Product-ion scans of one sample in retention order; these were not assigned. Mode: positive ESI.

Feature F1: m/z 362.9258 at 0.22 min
80.9481/4 90.9784/29 98.9205/11 104.9919/15 120.0023/14 125.0218/12 134.0210/6 160.0308/7 169.9842/7 177.0211/5 177.0617/12 184.0952/35 191.0410/100 191.0772/20

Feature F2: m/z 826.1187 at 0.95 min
146.0607/3 188.0707/30 189.0751/5 205.0975/16 540.0085/2 622.0287/100 623.0339/15

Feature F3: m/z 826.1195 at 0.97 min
146.0605/2 188.0713/32 189.0732/4 205.0975/12 622.0292/100 623.0321/16

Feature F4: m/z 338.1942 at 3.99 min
89.0578/38 133.0890/39 155.0678/38 171.0338/35 189.0434/65 207.0517/77 209.0783/100 221.1179/37 233.0734/97 251.0814/34 277.0992/84 277.1408/40 315.1522/62 321.1248/55

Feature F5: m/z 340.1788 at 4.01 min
109.1032/18 123.0415/26 123.0810/27 137.0591/14 179.0259/14 181.0826/22 183.0648/56 184.0662/25 191.0036/14 193.0588/17 209.0782/100 235.1674/14 251.0929/18 337.6691/18

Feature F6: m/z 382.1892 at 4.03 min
89.0599/6 111.0447/11 123.0799/6 209.0776/6 233.0702/6 237.1137/6 261.1272/11 305.1618/10 347.1629/6 349.1827/9 375.1995/8 379.1815/6 379.6828/7 382.1886/100

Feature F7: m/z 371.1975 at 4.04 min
89.0613/93 99.0451/77 123.0808/42 133.0877/61 157.0216/35 209.0822/80 261.1338/61 287.1479/35 303.1432/91 305.1596/72 331.1761/36 347.1653/100 348.1758/38 349.1827/64

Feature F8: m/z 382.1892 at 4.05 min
85.0286/15 123.0790/15 177.0410/15 189.0426/16 211.0905/14 213.1120/19 223.0970/29 277.1000/14 304.1292/16 323.1483/17 331.1733/18 358.1814/14 379.6862/21 382.1910/100

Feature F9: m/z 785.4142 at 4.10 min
133.0869/1 785.4148/100

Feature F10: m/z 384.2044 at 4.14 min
99.0436/18 111.0789/18 122.0686/19 139.0081/27 139.0771/30 153.0177/22 179.0654/19 181.0840/30 183.0647/22 209.0784/26 223.1007/22 255.1215/32 381.6959/33 384.2034/100

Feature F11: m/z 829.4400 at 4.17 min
197.0814/1 209.0786/1 213.0461/1 255.1162/1 283.1214/1 397.1519/1 399.1981/1 419.1899/1 420.1988/1 437.1875/1 447.2091/1 552.1341/1 644.0106/1 829.4419/100

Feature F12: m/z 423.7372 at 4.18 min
89.0610/100 99.0436/57 133.0846/35 139.0120/60 161.0601/38 169.0924/41 189.0432/79 193.0848/45 267.1223/40 303.1399/35 349.1840/71 365.1560/47 391.1931/62 393.2109/37

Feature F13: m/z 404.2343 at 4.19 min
89.0608/53 109.1022/35 123.0420/42 133.0855/100 155.0684/34 167.0699/32 169.0844/43 177.1169/47 181.0824/35 197.0827/54 233.0686/33 243.1236/31 251.0815/43 255.1185/39

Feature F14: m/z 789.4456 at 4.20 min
123.0425/2 197.0793/3 209.0804/2 211.0936/2 267.1213/2 295.1263/2 401.1771/2 409.1956/2 413.1792/2 443.2142/2 471.2330/2 786.4182/5 787.4305/2 789.4451/100

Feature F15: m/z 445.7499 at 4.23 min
89.0609/100 99.0447/60 123.0398/30 133.0875/50 179.0703/31 209.0772/38 283.1181/47 347.1657/34 349.1851/32 391.1966/41 419.2303/30 423.2061/50 435.2263/31 437.2357/35

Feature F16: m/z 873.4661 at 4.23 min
133.0865/1 177.1091/2 197.0774/2 280.1720/1 311.9821/1 323.1502/1 819.0512/2 873.4668/100

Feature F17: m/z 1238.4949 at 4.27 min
382.1732/22 497.1990/36 611.2416/32 723.2605/15 740.2843/100 741.2866/38 852.3055/21 869.3270/40 870.3308/17 909.3211/19 926.3499/41 927.3484/21 1073.4147/36 1074.4187/22

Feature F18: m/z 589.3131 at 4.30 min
89.0611/8 133.0865/6 155.0705/3 261.1294/3 287.1478/2 305.1576/2 329.1565/3 349.1862/3 393.2053/3 558.0143/3 586.3038/19 586.8047/13 587.3045/8 589.3121/100

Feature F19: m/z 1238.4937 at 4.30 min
382.1714/20 497.1994/28 611.2409/33 612.2311/33 740.2831/100 741.2796/54 852.3042/29 869.3282/40 870.3233/35 909.3270/24 926.3527/37 927.3487/33 1073.4142/41 1074.4093/28

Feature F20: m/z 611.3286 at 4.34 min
89.0607/6 123.0415/2 133.0862/7 155.0704/2 261.1316/1 305.1583/2 393.2093/3 437.2361/1 481.2640/2 569.3177/1 608.3186/17 608.8175/12 609.3165/7 611.3250/100

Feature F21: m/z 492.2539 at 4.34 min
89.0596/4 97.0645/4 123.0430/16 133.0858/7 177.1138/4 181.0844/8 209.0786/15 211.0898/4 251.1233/5 281.1382/4 333.0617/5 341.1530/4 489.2394/13 492.2544/100

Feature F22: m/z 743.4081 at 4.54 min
89.0608/5 133.0860/7 177.1116/4 305.1561/2 349.1849/2 393.2081/3 437.2328/2 481.2625/4 525.2867/2 740.3944/14 740.8973/10 741.3978/5 741.9040/2 743.4037/100

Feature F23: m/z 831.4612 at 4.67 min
89.0600/7 133.0859/17 177.1142/5 349.1851/3 393.2085/4 437.2341/4 455.2268/3 481.2605/4 525.2889/3 569.3161/5 828.4470/8 828.9462/7 829.4494/6 831.4556/100

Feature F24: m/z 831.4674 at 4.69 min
89.0610/21 133.0864/41 175.0977/6 177.1126/16 199.0955/5 209.0790/8 221.1401/11 415.2517/8 459.2186/9 525.2969/7 828.4572/8 828.9436/11 829.4433/11 831.4556/100

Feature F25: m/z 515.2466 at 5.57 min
97.0662/6 104.1081/20 123.0415/8 125.0002/5 137.0580/5 181.0834/5 184.0733/100 185.0765/8 193.0850/5 197.0768/7 255.1216/5 494.3239/5 512.3390/14 513.3398/6

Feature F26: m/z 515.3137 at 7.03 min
86.0976/6 104.1078/48 146.9823/19 162.9463/3 184.0728/4 313.2750/28 314.2762/4 415.2220/2 459.2492/100 460.2523/17 478.2616/3 478.3316/9 485.7776/3 515.3167/3

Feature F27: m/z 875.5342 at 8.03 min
123.0426/7 123.0793/9 133.0871/14 137.0583/11 177.1110/10 181.0845/9 193.0840/7 195.1026/7 209.0786/9 237.1110/7 309.2784/68 310.2823/17 873.0178/7 875.5283/100

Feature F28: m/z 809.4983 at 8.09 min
123.0443/3 123.0806/4 133.0855/5 181.0854/4 184.0739/100 185.0760/4 197.0777/5 223.0965/3 237.1090/2 255.1238/3 309.2788/25 310.2833/7 415.1916/3 809.4882/35

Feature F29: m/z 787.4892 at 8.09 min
133.0863/3 137.0574/2 184.0736/100 185.0766/6 209.0786/2 267.1205/2 309.2783/14 310.2823/4

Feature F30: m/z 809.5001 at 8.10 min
89.0611/3 123.0424/4 123.0807/4 133.0866/9 177.1131/3 181.0827/3 184.0736/100 185.0799/3 195.1009/3 197.0781/3 209.0785/3 309.2785/28 310.2847/7 806.4783/3

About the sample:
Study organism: Homo sapiens
Acquired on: maXis
Preparation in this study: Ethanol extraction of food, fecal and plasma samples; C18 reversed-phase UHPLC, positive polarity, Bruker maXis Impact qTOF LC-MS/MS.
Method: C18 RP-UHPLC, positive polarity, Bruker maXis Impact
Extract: ethanol
Dataset: CIAO C18-LC-MS/MS Positive Polarity
Keywords: fecal, plasma, food
